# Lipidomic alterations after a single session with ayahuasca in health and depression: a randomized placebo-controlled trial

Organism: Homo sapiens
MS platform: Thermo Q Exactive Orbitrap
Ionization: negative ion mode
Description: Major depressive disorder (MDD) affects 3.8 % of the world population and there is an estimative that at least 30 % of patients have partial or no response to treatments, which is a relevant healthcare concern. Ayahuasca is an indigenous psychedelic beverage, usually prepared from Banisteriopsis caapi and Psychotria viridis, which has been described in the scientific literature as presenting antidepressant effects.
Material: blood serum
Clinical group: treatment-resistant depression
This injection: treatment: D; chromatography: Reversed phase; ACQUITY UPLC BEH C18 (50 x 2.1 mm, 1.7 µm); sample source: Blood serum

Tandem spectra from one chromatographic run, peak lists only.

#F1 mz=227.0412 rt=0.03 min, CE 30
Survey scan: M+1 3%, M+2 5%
59.0138 100
60.0171 3
167.0201 3

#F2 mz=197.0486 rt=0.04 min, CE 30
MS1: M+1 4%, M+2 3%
59.0138 79
60.0170 2
80.9649 2
94.9806 1
116.9286 6
117.9285 3
134.8656 2
153.0924 2
154.9469 3
176.8951 43
177.8949 40
178.8916 17
194.8793 2
194.9057 100

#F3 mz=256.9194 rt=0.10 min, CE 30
59.0138 1
80.9168 13
82.9541 74
84.9512 8
87.0087 2
154.9474 4
172.9580 2
194.9276 3
196.9944 3
219.8452 1
221.8425 1
254.9491 1
255.1960 3
255.2329 100

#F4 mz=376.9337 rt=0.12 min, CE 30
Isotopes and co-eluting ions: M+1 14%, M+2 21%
59.0138 4
61.9882 1
82.9541 7
96.9600 10
124.9913 100
126.9870 2
208.9762 4
210.9553 2
217.0029 1
226.9867 37
227.9865 6
244.9977 2
317.0370 10
318.0370 3

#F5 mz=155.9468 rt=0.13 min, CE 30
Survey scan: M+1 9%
59.0138 100
60.0170 3
69.0344 2
94.9805 3
95.0501 1
96.9599 9
96.9761 2
98.9393 2
111.0443 1
113.0606 5
113.9262 4
155.9469 17

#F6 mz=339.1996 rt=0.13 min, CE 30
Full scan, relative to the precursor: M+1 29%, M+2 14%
59.0136 2
60.9930 1
82.9541 12
84.9512 31
88.9880 23
96.9599 2
124.9910 3
183.0116 7
241.2179 2
250.7769 1
339.1995 100

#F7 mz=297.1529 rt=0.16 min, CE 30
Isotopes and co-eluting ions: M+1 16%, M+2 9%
59.0138 100
61.9881 2
79.9571 2
82.9540 5
87.0086 1
96.9601 9
124.9913 55
149.0092 3
183.0121 5
192.0223 2
239.0600 9
277.8806 2
279.8568 3
297.1529 81

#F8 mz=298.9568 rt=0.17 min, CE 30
59.0138 100
60.0171 2
82.9542 3
87.0087 1
96.9601 4
124.9913 35
149.0093 3
183.0118 2
217.0029 1
239.0595 7
240.0607 2
297.1529 21
297.2433 5
297.2799 2

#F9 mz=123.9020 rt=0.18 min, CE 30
79.9573 2
96.9600 100
123.9020 10

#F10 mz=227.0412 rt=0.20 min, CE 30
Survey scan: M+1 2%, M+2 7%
59.0138 100
60.0171 3
167.0201 4

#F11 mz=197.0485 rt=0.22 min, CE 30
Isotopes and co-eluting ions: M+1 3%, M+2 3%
59.0138 80
60.0170 3
80.9647 3
94.9805 2
99.9254 1
116.9284 7
117.9285 2
134.8652 2
153.0919 1
154.9470 4
176.8951 40
177.8947 34
178.8918 18
194.9057 100

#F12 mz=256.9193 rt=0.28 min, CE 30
59.0137 2
80.9168 7
82.9541 100
84.9510 10
87.0088 2
154.9473 10
155.9470 2
172.9576 5
173.9573 1
196.9941 3
255.0869 1
255.1980 3
255.2328 93

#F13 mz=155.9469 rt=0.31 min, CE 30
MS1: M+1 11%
59.0138 100
60.0171 3
94.9805 3
95.0499 2
96.9601 9
113.0605 4
113.9262 1
155.9470 13

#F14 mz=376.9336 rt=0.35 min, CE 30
59.0139 6
61.9883 8
82.9541 27
84.9511 3
96.9600 12
124.9913 100
125.9944 2
208.9763 6
226.9867 51
227.9864 7
274.8811 3
314.8747 4
317.0371 12
318.0372 3

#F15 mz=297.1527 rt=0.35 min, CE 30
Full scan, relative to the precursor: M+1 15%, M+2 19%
59.0138 100
61.9883 43
82.9541 6
96.9598 5
124.9913 30
149.0092 3
154.9471 4
183.0116 4
217.0031 12
234.9210 2
239.0592 9
277.8781 6
278.8779 3
297.1529 74

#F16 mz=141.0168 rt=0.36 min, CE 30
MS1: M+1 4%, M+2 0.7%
59.0138 100
60.0171 2

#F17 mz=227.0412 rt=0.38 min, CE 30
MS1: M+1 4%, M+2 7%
59.0138 100
60.0170 2
167.0198 3

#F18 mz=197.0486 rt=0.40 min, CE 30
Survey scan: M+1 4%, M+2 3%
59.0138 100
60.0170 2
94.9805 2
107.0506 1
116.9281 3
117.9287 2
134.8651 2
152.0361 1
153.0916 1
154.9472 4
176.8952 18
177.8949 16
178.8919 9
194.9058 46

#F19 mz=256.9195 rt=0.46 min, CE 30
59.0136 2
80.9166 2
82.9541 54
84.9511 7
87.0087 2
154.9471 16
155.9473 3
156.9431 3
172.9578 10
173.9576 3
174.9549 2
196.9935 5
255.1969 4
255.2329 100

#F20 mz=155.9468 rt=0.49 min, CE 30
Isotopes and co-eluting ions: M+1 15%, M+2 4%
59.0138 100
60.0170 2
76.9698 2
91.9168 2
94.9807 2
96.9597 2
113.0608 3
113.0968 1
113.9262 2
155.9469 10

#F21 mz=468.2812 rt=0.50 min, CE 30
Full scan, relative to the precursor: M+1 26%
59.0138 33
60.0171 2
61.9883 100
82.9544 1
124.9912 1
274.8803 8
292.8914 17
310.9031 1
352.8617 2
370.8684 45
389.2517 3
390.2605 1
406.2883 4
407.2848 3

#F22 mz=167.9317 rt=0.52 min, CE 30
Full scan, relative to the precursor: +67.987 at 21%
61.9883 73
76.9700 55
82.9541 100
84.9512 9
94.9806 27
125.0971 23
132.8677 31
134.8653 15
149.0094 53
150.0092 7
150.9886 28
151.0060 5
153.0063 6
166.0506 6

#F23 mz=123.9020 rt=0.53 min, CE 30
59.0138 4
61.9883 5
79.9573 2
96.9600 100
123.9019 25

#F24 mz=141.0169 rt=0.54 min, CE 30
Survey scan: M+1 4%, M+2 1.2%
59.0138 100
60.0171 2
82.9543 1

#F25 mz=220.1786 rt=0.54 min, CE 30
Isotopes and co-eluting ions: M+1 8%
59.0138 18
61.9881 3
123.9019 9
154.9473 5
172.9577 5
178.9852 4
220.1785 100

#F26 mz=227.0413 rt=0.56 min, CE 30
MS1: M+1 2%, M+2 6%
59.0138 100
60.0171 2
167.0199 4

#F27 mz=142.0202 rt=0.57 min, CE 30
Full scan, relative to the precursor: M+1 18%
59.0138 100
60.0171 3
82.9542 2

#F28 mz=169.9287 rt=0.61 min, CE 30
61.9883 100
76.9701 3
82.9541 78
84.9511 72
111.0812 3
125.0971 16
127.0766 4
127.1130 5
132.8677 6
134.8654 14
150.9886 7
151.0055 4
153.0919 4
169.9287 2

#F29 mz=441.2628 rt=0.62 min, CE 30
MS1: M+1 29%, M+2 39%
59.0138 21
61.9883 38
79.9675 4
82.9544 7
124.9912 5
224.9859 4
226.1169 4
274.8809 29
292.8914 61
310.9006 6
370.8686 100
390.8361 5

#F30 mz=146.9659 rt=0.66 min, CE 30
61.9883 100

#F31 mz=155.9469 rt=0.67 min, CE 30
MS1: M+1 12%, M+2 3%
59.0138 100
60.0171 2
76.9700 2
89.9033 1
94.9802 2
96.9605 1
97.0658 1
98.9392 1
113.0606 5
113.0971 2
113.9262 2
126.8457 1
139.0762 1
155.9467 13

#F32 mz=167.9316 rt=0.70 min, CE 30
61.9883 78
76.9700 12
82.9541 100
84.9511 11
94.9806 5
96.9600 1
125.0971 6
149.0093 11
150.0096 1
150.9884 6
153.0066 2
166.0505 3
167.9316 4

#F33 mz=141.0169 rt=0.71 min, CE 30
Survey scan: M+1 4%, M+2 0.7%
59.0138 100
60.0172 3

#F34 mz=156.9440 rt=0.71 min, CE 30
59.0138 100
60.0170 5
73.0297 2
91.9186 5
95.0500 2
96.9601 5
98.9389 3
100.9335 6
113.0607 4
113.9259 3
115.9206 10
154.9472 49
155.0013 3
156.9433 12

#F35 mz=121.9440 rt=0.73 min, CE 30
59.0139 1
61.9883 100
63.9925 1
76.9700 1
79.9574 1
93.0346 14
93.0704 1
94.0298 4
94.0379 1
94.9807 4
95.0139 2
108.0219 2
121.9440 2

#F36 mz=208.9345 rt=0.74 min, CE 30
92.9280 10
154.9471 82
172.9580 100
173.9570 8
208.9350 20

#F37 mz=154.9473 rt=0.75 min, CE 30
59.0138 32
60.0171 1
92.9278 1
94.9252 4
96.9601 100
154.9473 23

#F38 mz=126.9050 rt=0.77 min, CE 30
59.0138 16
68.9955 1
79.9572 3
83.0504 2
84.0454 1
85.0293 1
96.9600 53
98.9559 6
98.9641 1
124.9913 29
126.9049 100

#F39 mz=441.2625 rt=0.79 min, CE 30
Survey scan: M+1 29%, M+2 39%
59.0137 6
61.9883 5
82.9541 2
92.9281 8
94.9249 2
124.9912 2
187.0072 3
194.9400 2
266.8040 2
274.8808 25
292.8912 55
310.9016 2
352.8557 5
370.8683 100

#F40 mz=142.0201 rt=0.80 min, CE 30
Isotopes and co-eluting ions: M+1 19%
59.0138 100
60.0171 3

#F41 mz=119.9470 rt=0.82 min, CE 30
59.0138 5
61.9883 100
93.0345 2
119.9469 3

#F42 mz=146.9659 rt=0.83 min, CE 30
61.9883 100
146.9658 1

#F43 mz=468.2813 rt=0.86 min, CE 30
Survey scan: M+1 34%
59.0138 48
60.0171 3
61.0179 1
61.9883 100
141.0168 12
274.8811 1
292.8933 1
326.9482 1
370.8695 4
389.2561 3
390.2573 1
406.2859 4
407.2832 4

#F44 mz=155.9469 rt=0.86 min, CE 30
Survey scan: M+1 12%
59.0138 100
60.0170 3
71.0500 1
73.0293 2
76.9698 1
91.9149 1
94.9805 3
96.9602 2
111.0812 1
113.0609 2
113.0971 2
113.9260 1
155.9470 8

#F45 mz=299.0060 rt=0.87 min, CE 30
59.0138 100
60.0171 2
61.9883 2
82.9542 2
149.0096 2
154.9476 2
174.9923 11
215.0059 1
217.0028 41
218.0072 3
232.9249 3
239.0598 6
297.1526 8
297.2437 5

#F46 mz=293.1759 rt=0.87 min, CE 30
71.0137 9
214.9139 9
220.1467 36
221.1543 100
222.1580 15
232.9244 59
233.9241 12
234.9219 7
236.1052 93
237.1082 15
274.8809 61
275.8804 14
276.8776 9
293.1765 15

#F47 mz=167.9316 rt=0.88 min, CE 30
61.9883 77
76.9700 8
82.9541 100
84.9512 10
94.9807 2
125.0971 4
149.0094 8
150.9886 4
153.0065 1
166.0507 2
167.9317 4

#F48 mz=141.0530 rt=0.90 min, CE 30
59.0138 100
60.0171 2

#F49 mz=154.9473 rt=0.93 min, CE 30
59.0138 100
60.0172 3
73.0294 2
76.9700 1
94.9804 3
154.9472 93

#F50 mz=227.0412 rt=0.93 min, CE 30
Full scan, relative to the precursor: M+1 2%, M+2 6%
59.0138 100
60.0171 2
167.0198 4

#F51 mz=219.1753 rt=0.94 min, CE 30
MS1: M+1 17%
59.0138 7
60.0169 1
61.9880 1
154.9472 1
172.9581 1
174.9925 2
175.9957 1
217.0032 2
219.1752 100

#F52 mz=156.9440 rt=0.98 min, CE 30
59.0138 100
60.0170 4
61.0179 1
73.0294 2
89.0242 3
95.0498 1
97.0046 1
100.9335 6
113.0606 3
113.0970 3
113.9259 3
115.9205 9
154.9472 35
156.9435 7

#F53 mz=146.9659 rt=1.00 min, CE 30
61.9883 100
146.9659 1

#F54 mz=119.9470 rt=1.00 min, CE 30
59.0138 12
61.9883 100
71.0139 2
93.0346 4
118.0410 1
119.9469 3

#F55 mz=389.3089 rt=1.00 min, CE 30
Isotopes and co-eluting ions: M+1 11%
59.0138 100
60.0171 3
61.9882 12
87.0087 2
91.9183 2
141.0170 11
142.0199 3
282.9947 4
299.0266 8
300.0265 3
314.8716 2
324.7859 2
330.8929 2
354.8209 3

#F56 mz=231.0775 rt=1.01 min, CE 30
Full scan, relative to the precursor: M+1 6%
55.9122 1
59.0138 12
61.9883 7
76.9698 2
87.0083 1
124.9914 4
145.0504 2
146.9656 3
154.9472 29
172.9578 33
188.0713 2
196.9021 1
214.9139 100
231.0761 10

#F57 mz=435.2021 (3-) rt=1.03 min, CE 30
227.1083 8
270.9263 12
274.8807 9
292.8923 8
301.1446 11
354.8649 14
356.9198 8
370.8686 100
371.8680 30
372.8665 28
377.0040 7
392.8510 53
393.8510 18
394.8477 13

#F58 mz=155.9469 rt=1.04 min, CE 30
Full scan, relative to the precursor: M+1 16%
59.0138 100
60.0171 2
73.0294 2
91.9177 1
95.0502 1
111.0813 2
113.0610 2
113.0971 2
113.9262 1
137.0604 1
139.0763 1
155.9467 7

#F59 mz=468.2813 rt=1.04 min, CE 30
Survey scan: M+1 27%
59.0138 54
60.0171 4
61.0181 1
61.9883 100
82.9542 1
141.0168 11
292.8930 2
331.1208 2
370.8700 3
389.2578 3
390.2564 1
406.2884 7
407.2833 4
408.2819 1

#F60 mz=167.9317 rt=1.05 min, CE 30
61.9883 71
76.9700 8
82.9541 100
84.9512 10
94.9805 2
125.0971 4
149.0093 6
150.9886 3
153.0063 1
166.0507 2
167.9317 3

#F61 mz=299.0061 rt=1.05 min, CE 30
59.0138 100
60.0171 2
61.9883 3
82.9541 2
101.0243 4
154.9474 4
163.0610 4
174.9923 12
217.0028 45
218.0063 4
232.9243 3
239.0593 4
297.1535 7
297.2429 7

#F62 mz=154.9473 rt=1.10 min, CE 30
59.0138 100
60.0171 3
73.0293 2
94.9804 3
113.0605 1
153.0385 1
154.9473 76

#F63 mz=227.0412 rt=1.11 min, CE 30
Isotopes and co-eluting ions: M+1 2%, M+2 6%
59.0138 100
60.0171 2
167.0199 3

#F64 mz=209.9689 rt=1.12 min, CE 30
59.0138 6
61.9883 10
96.9600 10
124.9913 100
125.9945 3
127.0012 5
129.0558 2
129.0917 2
154.9471 4
167.0199 5
167.1440 2
172.9579 5
174.9535 2
208.0974 2

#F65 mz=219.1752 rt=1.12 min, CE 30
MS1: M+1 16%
59.0138 7
60.0169 1
135.0299 1
154.9469 1
156.9434 1
172.9577 1
174.9923 2
175.9954 1
217.0027 1
219.1752 100

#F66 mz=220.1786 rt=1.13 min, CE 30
59.0137 18
61.9881 3
112.9852 3
123.9016 4
135.0295 3
154.9473 5
164.0718 4
172.9572 6
178.9859 3
220.1785 100

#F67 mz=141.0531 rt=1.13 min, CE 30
59.0138 100
60.0172 3

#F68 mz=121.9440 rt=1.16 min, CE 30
61.9883 100
63.9925 1
82.9540 1
93.0344 5
94.0299 2
121.9439 2

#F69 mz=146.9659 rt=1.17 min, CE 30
61.9883 100

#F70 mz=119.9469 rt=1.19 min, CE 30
59.0138 8
61.9883 100
93.0345 4
118.0411 2
119.9468 3

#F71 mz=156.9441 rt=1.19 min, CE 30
59.0138 100
60.0170 3
73.0294 2
74.0245 3
75.0088 1
100.9335 4
113.0606 2
113.0970 2
115.9205 5
154.9473 28
156.9435 8

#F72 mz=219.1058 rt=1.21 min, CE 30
59.0138 100
60.0171 9
61.9881 5
112.9856 4
154.9475 8
156.9439 6
172.9579 9
174.9921 34
175.9957 7
217.0027 25

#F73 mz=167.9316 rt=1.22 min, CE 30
61.9883 76
76.9700 7
82.9541 100
84.9511 9
94.9805 3
125.0972 5
149.0093 6
150.9885 4
153.0065 1
166.0507 2
167.9317 3

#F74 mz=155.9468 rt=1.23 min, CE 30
59.0138 100
60.0171 2
73.0294 2
74.0247 3
94.9806 1
98.9394 1
113.0603 1
113.9260 1
155.9468 5

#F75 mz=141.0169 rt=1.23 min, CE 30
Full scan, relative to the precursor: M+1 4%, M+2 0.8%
59.0138 100
60.0171 3

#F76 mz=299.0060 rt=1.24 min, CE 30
59.0138 100
60.0171 2
61.9883 3
82.9541 3
149.0096 2
154.9477 3
174.9922 13
217.0029 52
218.0073 3
232.9246 4
239.0594 4
240.0590 1
297.1531 8
297.2433 8

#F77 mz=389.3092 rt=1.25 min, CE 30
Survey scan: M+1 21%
59.0138 100
60.0170 3
61.9882 13
141.0171 7
142.0207 3
208.9755 2
232.9240 2
282.9955 3
299.0261 7
300.0267 3
314.8742 4
330.8923 2
354.8247 2
370.8710 2

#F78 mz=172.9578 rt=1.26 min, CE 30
76.9699 3
154.9472 100
155.9467 12
156.9430 2
171.1390 2
172.9578 14

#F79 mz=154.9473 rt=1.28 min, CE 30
59.0138 100
60.0172 3
73.0295 2
74.0247 5
76.9701 1
94.9805 2
113.0609 1
154.9472 86

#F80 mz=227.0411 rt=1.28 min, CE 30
59.0138 100
60.0172 2
145.0614 6
167.0196 4

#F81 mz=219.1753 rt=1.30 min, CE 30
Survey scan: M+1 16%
59.0138 8
60.0169 1
61.9882 1
124.9421 1
135.0297 1
154.9469 1
172.9580 1
174.9922 3
175.9957 1
217.0026 1
219.1752 100

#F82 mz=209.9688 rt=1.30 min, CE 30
59.0137 4
61.9883 12
82.9541 1
96.9600 11
124.9913 100
125.9944 3
126.9871 2
127.0016 4
129.0559 2
154.9472 4
167.0197 5
172.9578 6
208.0980 2
209.9693 2

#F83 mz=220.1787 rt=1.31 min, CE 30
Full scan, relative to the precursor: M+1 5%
59.0138 19
112.9850 2
123.9018 3
154.9477 5
172.9577 5
178.9855 3
220.1785 100

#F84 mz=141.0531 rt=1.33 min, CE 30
59.0138 100
60.0172 3

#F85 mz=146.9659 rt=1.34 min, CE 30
61.9883 100

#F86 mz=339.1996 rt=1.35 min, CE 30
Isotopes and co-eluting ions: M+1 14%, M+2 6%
59.0136 3
61.9883 6
84.9512 2
91.9179 2
172.9573 2
173.9573 2
174.9552 2
183.0116 7
194.9399 2
195.9392 2
255.9065 4
256.9031 3
337.2028 2
339.1995 100

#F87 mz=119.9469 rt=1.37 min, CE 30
59.0138 9
61.9883 100
93.0345 3
118.0410 1
119.9469 3

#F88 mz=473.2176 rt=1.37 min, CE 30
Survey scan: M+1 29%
59.0138 100
60.0170 2
61.9882 6
82.9543 1
87.0089 1
314.8735 2
372.8633 1
374.8407 1
392.8502 12
456.8412 2

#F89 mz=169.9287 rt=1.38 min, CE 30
61.9883 100
76.9699 1
82.9541 73
84.9512 77
89.0245 4
111.0813 1
125.0971 8
127.1131 2
150.0090 1
150.9879 2
153.0058 1
153.0919 3
167.9317 2
169.9285 3

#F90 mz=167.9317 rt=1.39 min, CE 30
61.9883 74
76.9700 6
82.9541 100
84.9511 9
94.9806 3
125.0970 5
149.0094 6
150.9888 3
153.0065 1
166.0506 2
167.9316 3

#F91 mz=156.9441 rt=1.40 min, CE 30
59.0138 100
60.0170 3
100.9337 1
115.9206 2
154.9473 8
156.9434 2
